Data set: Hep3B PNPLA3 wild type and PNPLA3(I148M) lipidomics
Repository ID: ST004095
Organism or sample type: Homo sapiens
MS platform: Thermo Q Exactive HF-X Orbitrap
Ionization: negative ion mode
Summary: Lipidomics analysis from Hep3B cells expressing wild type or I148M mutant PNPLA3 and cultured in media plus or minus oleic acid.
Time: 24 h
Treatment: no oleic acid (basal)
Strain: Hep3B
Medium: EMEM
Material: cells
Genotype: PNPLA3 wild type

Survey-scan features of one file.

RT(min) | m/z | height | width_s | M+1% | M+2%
5.48 | 381.1739 | 3.8e5 | 13 | 28 | -
5.48 | 397.1687 | 3.4e5 | 11 | 25 | -
5.48 | 293.1759 | 2.4e5 | 18 | 18 | -
5.48 | 327.2541 | 2.2e5 | 9 | 21 | -
5.48 | 294.9500 | 1.3e5 | 18 | - | -
5.48 | 737.5805 | 1.2e5 | 25 | - | -
5.48 | 563.5046 | 1.0e5 | 8 | - | -
5.48 | 214.3742 | 9.4e4 | 17 | - | -
5.48 | 829.5927 | 6.7e4 | 18 | - | -
5.48 | 857.5719 | 5.9e4 | 16 | - | -
5.48 | 296.8931 | 4.3e4 | 8 | - | -
5.48 | 624.8685 | 4.2e4 | 13 | - | -
5.49 | 735.5821 | 2.9e5 | 24 | - | -
5.49 | 446.9057 | 1.7e5 | 19 | - | -
5.49 | 357.2802 | 1.2e5 | 7 | 28 | -
5.49 | 300.9751 | 8.4e4 | 19 | - | -
5.49 | 582.8806 | 8.3e4 | 19 | - | -
5.49 | 556.8811 | 6.7e4 | 10 | - | -
5.49 | 474.2859 | 5.9e4 | 18 | - | -
5.49 | 344.9791 | 5.0e4 | 27 | - | -
5.51 | 212.9788 | 3.7e5 | 27 | 6 | -
5.51 | 514.8930 | 1.6e5 | 18 | - | -
5.51 | 795.6357 | 1.5e5 | 22 | 21 | -
5.51 | 440.8886 | 8.7e4 | 17 | - | -
5.51 | 862.5946 | 7.5e4 | 17 | - | -
5.51 | 618.8514 | 6.1e4 | 19 | - | -
5.51 | 766.6217 | 5.5e4 | 19 | - | -
5.51 | 498.9186 | 4.9e4 | 18 | - | -
5.51 | 492.8995 | 4.2e4 | 19 | - | -
5.51 | 686.8388 | 4.2e4 | 21 | - | -
5.96 | 533.2922 | 5.1e4 | 7 | 27 | -
5.98 | 210.9688 | 5.4e4 | 50 | - | -
6.07 | 596.3937 | 1.6e5 | 15 | 36 | 10
6.07 | 534.3567 | 1.4e5 | 6 | 27 | -
6.10 | 508.3410 | 2.8e5 | 8 | 28 | 4
6.18 | 738.5837 | 4.6e4 | 17 | - | -
6.21 | 859.5880 | 3.2e5 | 27 | 66 | 22
6.21 | 839.6191 | 7.7e4 | 20 | 66 | 26
6.21 | 743.6358 | 5.6e4 | 29 | - | -
6.24 | 793.6296 | 3.1e5 | 28 | - | -
6.24 | 715.6135 | 7.1e4 | 22 | 53 | -
6.24 | 795.6363 | 4.7e4 | 20 | - | -
6.26 | 811.5828 | 7.6e4 | 22 | 59 | -
6.26 | 743.5952 | 6.1e4 | 18 | - | -
6.27 | 446.3767 | 6.2e4 | 10 | 47 | -
6.29 | 794.6330 | 1.5e5 | 21 | - | -
6.33 | 467.2140 | 7.0e4 | 8 | 32 | -
6.33 | 581.2072 | 4.3e4 | 8 | - | -
6.38 | 835.5144 | 4.6e4 | 26 | 47 | -
6.41 | 729.1790 | 2.1e5 | 6 | 69 | 48
6.41 | 719.1500 | 5.2e4 | 6 | 55 | 67
6.41 | 223.0283 | 4.1e4 | 7 | - | -
6.42 | 797.1663 | 2.4e5 | 7 | 73 | 60
6.42 | 746.1696 | 6.5e4 | 5 | 46 | 45
6.42 | 313.0788 | 4.2e4 | 5 | - | -
6.42 | 239.0597 | 4.1e4 | 6 | - | -
6.44 | 407.2477 | 5.5e4 | 8 | 24 | -
6.81 | 327.2905 | 5.5e4 | 6 | - | -
6.85 | 760.5862 | 4.2e4 | 46 | - | -
6.88 | 494.3625 | 1.0e5 | 13 | 29 | -
6.91 | 582.4143 | 9.3e4 | 14 | 28 | -
7.02 | 839.4877 | 1.9e5 | 6 | 45 | 16
7.09 | 738.5831 | 5.5e4 | 11 | - | -
7.09 | 717.6122 | 4.8e4 | 10 | - | -
7.11 | 1043.0510 | 5.5e4 | 19 | - | -
7.11 | 288.9367 | 4.0e4 | 8 | - | -
7.12 | 316.9478 | 1.3e5 | 10 | - | -
7.12 | 520.9102 | 1.0e5 | 11 | - | -
7.12 | 743.5951 | 7.8e4 | 36 | 52 | -
7.14 | 815.4878 | 1.9e5 | 6 | 52 | 17
7.14 | 841.6279 | 1.6e5 | 9 | 48 | 12
7.14 | 383.1897 | 9.0e4 | 10 | 39 | -
7.14 | 857.5710 | 6.7e4 | 8 | - | -
7.14 | 758.5887 | 5.1e4 | 10 | 71 | -
7.14 | 716.6166 | 4.7e4 | 14 | - | -
7.14 | 274.9769 | 4.5e4 | 6 | - | -
7.14 | 300.9755 | 4.3e4 | 12 | - | -
7.14 | 407.1687 | 4.0e4 | 8 | - | -
7.15 | 725.6420 | 3.4e5 | 69 | 52 | 15
7.15 | 735.5822 | 2.7e5 | 72 | 53 | 42
7.15 | 839.6189 | 2.6e5 | 9 | 64 | -
7.15 | 742.6325 | 1.7e5 | 14 | 47 | 11
7.15 | 283.2643 | 1.6e5 | 7 | 23 | -
7.15 | 747.6175 | 1.5e5 | 74 | - | -
7.15 | 309.2800 | 1.5e5 | 6 | 21 | -
7.15 | 514.8932 | 9.7e4 | 10 | - | -
7.15 | 446.9057 | 8.7e4 | 19 | - | -
7.15 | 399.1843 | 8.1e4 | 8 | 35 | -
7.15 | 812.5858 | 8.0e4 | 11 | - | -
7.15 | 264.9345 | 6.7e4 | 11 | - | -
7.15 | 582.8807 | 6.2e4 | 11 | - | -
7.15 | 473.2826 | 6.1e4 | 6 | 30 | -
7.15 | 409.2052 | 6.1e4 | 8 | - | -
7.15 | 242.9945 | 5.9e4 | 16 | - | -
7.15 | 440.8889 | 4.9e4 | 7 | - | -
7.15 | 425.2003 | 4.4e4 | 6 | - | -
7.17 | 378.9184 | 1.3e5 | 12 | - | -
7.17 | 409.3113 | 8.0e4 | 14 | - | -
7.17 | 452.9227 | 7.9e4 | 11 | - | -
7.17 | 661.4395 | 7.9e4 | 5 | 37 | -
